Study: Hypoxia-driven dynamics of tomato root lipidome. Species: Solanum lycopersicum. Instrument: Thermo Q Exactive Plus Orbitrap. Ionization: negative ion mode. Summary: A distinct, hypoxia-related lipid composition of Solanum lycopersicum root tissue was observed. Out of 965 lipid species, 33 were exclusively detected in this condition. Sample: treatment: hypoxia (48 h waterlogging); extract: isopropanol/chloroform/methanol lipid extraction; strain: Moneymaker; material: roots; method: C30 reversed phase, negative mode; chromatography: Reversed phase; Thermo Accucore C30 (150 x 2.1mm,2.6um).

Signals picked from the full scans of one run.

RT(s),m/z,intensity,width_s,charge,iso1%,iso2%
1308,200.851,6.6e4,18,-,-,-
1308,146.930,5.6e4,51,-,-,-
1310,160.892,1.4e5,91,-,-,-
1310,113.024,1.3e5,14,-,-,-
1310,902.695,1.2e5,16,1,64,-
1310,112.998,9.0e4,45,-,-,-
1310,144.928,8.4e4,14,-,-,-
1310,116.969,6.6e4,13,-,-,-
1310,116.887,5.9e4,13,-,-,-
1311,130.928,3.7e5,40,-,-,-
1311,884.639,2.6e5,11,1,58,25
1313,912.670,3.9e5,11,1,50,17
1315,100.925,5.4e5,14,-,-,-
1315,115.915,1.4e5,23,-,-,-
1316,112.981,2.2e5,24,-,-,-
1316,158.983,6.1e4,18,-,-,-
1319,840.603,5.6e5,11,1,59,19
1319,239.059,2.3e5,11,-,-,-
1319,680.618,2.2e5,10,1,60,-
1321,165.040,1.9e5,10,-,-,-
1321,313.079,1.7e5,10,-,-,-
1321,223.028,1.2e5,10,-,-,-
1323,134.893,6.8e5,14,-,-,-
1323,100.925,4.8e5,6,-,-,-
1323,794.613,3.9e5,11,1,57,11
1323,146.922,3.3e5,42,-,-,-
1324,112.981,2.8e5,21,-,-,-
1324,112.998,9.0e4,6,-,-,-
1326,854.628,1.0e5,10,-,-,-
1326,115.961,7.9e4,19,-,-,-
1326,159.041,6.7e4,18,-,-,-
1327,900.670,5.7e5,11,1,58,16
1327,112.980,2.1e5,32,-,-,-
1329,155.070,5.5e4,18,-,-,-
1331,881.652,5.1e5,11,1,52,16
1331,884.685,1.9e5,11,1,52,-
1332,843.636,9.8e4,10,1,64,-
1334,113.025,7.8e4,16,-,-,-
1334,868.645,6.0e4,10,1,59,-
1336,341.240,7.8e4,26,-,-,-
1337,121.028,2.6e5,335,1,12,-
1337,112.945,1.6e5,16,-,-,-
1337,817.621,5.8e4,10,-,-,-
1339,130.928,3.4e5,43,-,-,-
1339,855.636,2.0e5,13,1,65,-
1339,698.631,1.9e5,8,1,46,-
1339,160.892,1.5e5,88,-,-,-
1339,158.967,1.4e5,29,-,-,-
1339,434.372,8.8e4,48,-,-,-
1339,144.916,7.4e4,53,-,-,-
1340,812.618,4.5e5,8,1,53,12
1340,134.921,2.2e5,72,-,-,-
1340,384.263,1.4e5,66,-,-,-
1340,407.169,9.7e4,66,-,-,-
1340,645.182,6.5e4,43,-,-,-
1342,336.856,2.1e5,23,-,-,-
1342,437.206,2.1e5,56,-,-,-
1342,976.738,1.8e5,10,1,59,-
1342,115.916,1.2e5,45,-,-,-
1342,116.924,1.1e5,63,-,-,-
1342,332.855,8.8e4,21,-,-,-
1342,186.887,7.6e4,16,-,-,-
1344,134.893,6.5e5,24,-,-,-
1344,100.925,4.8e5,24,-,-,-
1344,113.023,2.6e5,19,-,-,-
1344,583.136,9.9e4,18,-,-,-
1344,198.864,7.5e4,26,-,-,-
1345,643.179,3.1e5,47,1,54,-
1345,199.850,1.9e5,19,-,-,-
1345,159.893,1.5e5,56,-,-,-
1345,338.858,8.6e4,23,-,-,-
1345,158.892,7.5e4,32,-,-,-
1345,192.890,7.3e4,23,-,-,-
1345,629.127,6.4e4,19,1,61,-
1347,597.189,2.9e5,59,1,50,-
1347,551.199,1.8e5,24,1,32,-
1347,950.723,8.5e4,10,-,-,-
1347,180.883,8.2e4,124,-,-,-
1347,178.883,6.2e4,16,-,-,-
1350,162.892,2.2e5,317,-,-,-
1350,144.928,6.9e4,32,-,-,-
1352,303.899,1.4e5,23,-,-,-
1353,100.925,5.2e5,16,-,-,-
1353,131.914,2.5e5,62,-,-,-
1353,353.212,1.4e5,282,1,31,-
1353,144.917,8.1e4,23,-,-,-
1353,416.227,5.9e4,76,-,-,-
1353,417.876,5.8e4,24,-,-,-
1355,340.236,5.1e5,80,-,-,-
1355,176.912,2.1e5,6,-,-,-
1355,158.909,1.1e5,31,-,-,-
1355,888.671,1.0e5,8,1,56,-
1355,127.039,8.6e4,77,-,-,-
1355,234.929,6.1e4,23,-,-,-
1356,843.636,3.1e5,11,1,54,23
1356,976.738,2.8e5,11,1,72,25
1356,158.892,7.1e4,18,-,-,-
1358,146.922,3.3e5,29,-,-,-
1363,740.641,3.0e5,10,1,52,-
1363,854.619,2.2e5,11,1,51,15
1364,698.631,1.2e5,11,1,51,-
1364,113.024,1.1e5,13,-,-,-
1364,808.629,1.0e5,11,1,47,-
1366,112.980,2.4e5,32,-,-,-
1368,101.932,6.8e5,51,-,-,-
1368,136.890,2.7e5,27,-,-,-
1368,765.626,1.9e5,8,1,47,-
1368,115.915,1.6e5,61,-,-,-
1368,303.898,1.2e5,13,1,29,-
1368,144.916,7.4e4,42,-,-,-
1368,242.906,6.9e4,16,-,-,-
1369,916.710,1.8e5,16,1,63,21
1369,811.631,1.3e5,8,-,-,-
1369,150.888,6.2e4,18,-,-,-
1371,119.923,1.2e5,31,-,-,-
1371,115.916,1.2e5,10,-,-,-
1371,115.961,1.1e5,32,-,-,-
1371,159.041,1.0e5,26,-,-,-
1371,274.896,7.4e4,27,-,-,-
1371,116.968,7.2e4,50,-,-,-
1373,778.618,7.0e5,10,1,48,15
1373,824.608,7.0e5,10,1,70,20
1373,664.626,6.9e4,11,-,-,-
1373,119.933,6.2e4,14,-,-,-
1373,144.979,5.8e4,34,-,-,-
1374,898.655,4.8e5,10,1,58,14
1374,236.930,6.9e4,87,-,-,-
1374,158.892,6.5e4,11,-,-,-
1374,791.641,6.0e4,8,-,-,-
1374,144.928,6.0e4,43,-,-,-
1376,115.960,1.1e5,42,-,-,-
1376,159.039,1.0e5,19,-,-,-
1377,371.224,1.2e5,99,-,-,-
1377,869.652,9.3e4,10,1,72,-
1379,881.652,3.5e5,10,1,52,16
1379,130.928,3.2e5,11,-,-,-
1379,728.642,1.6e5,10,1,52,-
1379,307.904,7.8e4,70,-,-,-
1379,842.619,6.9e4,11,-,-,-
1381,112.945,1.8e5,32,-,-,-
1381,115.915,1.4e5,16,-,-,-
1381,158.968,1.3e5,39,-,-,-
1381,115.879,1.1e5,13,-,-,-
1381,158.910,9.9e4,13,-,-,-
1381,202.928,5.8e4,13,-,-,-
1382,678.555,6.0e4,11,-,-,-
1384,100.925,4.7e5,15,-,-,-
1384,677.552,8.4e4,10,-,-,-
1384,111.007,6.7e4,71,-,-,-
1385,158.982,1.2e5,13,-,-,-
1387,248.960,1.2e5,37,-,-,-
1389,146.922,3.5e5,35,-,-,-
1389,740.642,1.5e5,9,1,54,-
1389,800.618,1.1e5,9,1,67,-
1389,112.998,9.1e4,17,-,-,-
1390,112.980,2.8e5,38,-,-,-
1390,223.028,1.1e5,9,-,-,-
1392,239.060,2.8e5,9,-,-,-
1392,165.040,1.8e5,8,-,-,-
1392,313.079,1.7e5,9,1,17,-
1395,299.919,6.3e4,99,-,-,-
1396,990.753,7.9e4,11,1,77,-
1400,158.980,8.8e4,13,-,-,-
1400,843.636,6.7e4,11,-,-,-
1401,113.024,1.0e5,27,-,-,-
1403,134.921,2.0e5,10,-,-,-
1403,338.858,8.9e4,18,-,-,-
1403,158.892,8.1e4,23,-,-,-
1404,100.925,5.2e5,17,-,-,-
1404,158.909,8.8e4,14,-,-,-
1404,112.998,8.7e4,23,-,-,-
1404,895.667,8.5e4,10,1,60,-
1404,826.632,8.1e4,13,1,67,-
1404,900.715,7.6e4,8,-,-,-
1404,127.039,7.5e4,13,-,-,-
1406,585.525,3.0e5,11,1,53,-
1406,147.920,2.8e5,548,-,-,-
1406,336.856,1.8e5,19,-,-,-
1406,334.855,1.4e5,19,-,-,-
1406,694.636,1.3e5,8,-,-,-
1406,333.856,1.3e5,18,-,-,-
1406,115.915,1.2e5,38,-,-,-
1406,256.906,1.1e5,19,-,-,-
1406,116.931,9.8e4,70,-,-,-
1406,160.934,8.2e4,16,-,-,-
1406,332.855,6.5e4,18,-,-,-
1406,242.906,5.8e4,14,-,-,-
1408,114.933,6.7e5,59,-,-,-
1408,200.858,5.4e5,19,-,-,-
1408,142.928,5.2e5,53,-,-,-
1408,118.926,3.9e5,16,-,-,-
1408,112.981,2.2e5,10,-,-,-
1408,201.858,1.5e5,16,-,-,-
1408,188.887,1.2e5,23,-,-,-
1408,115.916,1.2e5,19,-,-,-
1408,303.899,1.1e5,19,-,-,-
1408,260.899,6.5e4,16,-,-,-
1408,198.864,6.3e4,18,-,-,-
1408,206.850,5.6e4,16,-,-,-
1409,100.925,4.8e5,6,-,-,-
